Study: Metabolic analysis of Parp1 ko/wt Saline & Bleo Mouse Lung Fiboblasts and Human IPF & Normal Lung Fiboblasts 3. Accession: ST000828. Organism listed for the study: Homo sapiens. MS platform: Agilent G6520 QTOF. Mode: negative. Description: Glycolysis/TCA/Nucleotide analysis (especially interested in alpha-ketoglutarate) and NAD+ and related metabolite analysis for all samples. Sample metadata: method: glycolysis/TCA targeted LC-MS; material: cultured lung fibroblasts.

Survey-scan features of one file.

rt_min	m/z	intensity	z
31.28	242.175	4.5e2	-
31.30	241.218	9.0e2	-
31.30	417.073	8.4e2	-
31.30	332.912	8.2e2	-
31.30	138.018	5.6e2	-
31.31	298.998	8.7e2	-
31.31	271.153	7.4e2	-
31.31	271.087	7.1e2	-
31.31	223.022	6.4e2	-
31.31	347.010	4.6e2	-
31.33	136.936	7.8e2	-
31.33	325.014	5.9e2	-
31.33	449.103	4.6e2	-
31.34	608.098	5.1e2	-
31.34	271.159	4.8e2	-
31.36	253.217	7.6e2	-
31.36	211.065	5.8e2	-
31.36	828.988	5.2e2	-
31.36	190.015	4.7e2	-
31.36	259.917	4.7e2	-
31.38	250.035	5.8e2	-
31.39	187.099	6.4e2	-
31.39	257.238	5.2e2	-
31.41	177.037	6.8e2	-
31.41	279.231	6.1e2	-
31.41	796.013	5.5e2	-
31.41	292.889	5.1e2	-
31.41	1080.008	4.9e2	-
31.41	325.180	4.6e2	-
31.44	199.171	6.2e2	-
31.44	150.935	5.5e2	-
31.44	286.106	5.3e2	-
31.44	128.997	5.2e2	-
31.44	250.040	4.5e2	-
31.46	272.882	5.9e2	-
31.48	146.025	4.6e2	-
31.48	155.945	4.5e2	-
31.49	225.080	5.7e2	-
31.51	130.990	5.2e2	-
31.54	286.105	4.9e2	-
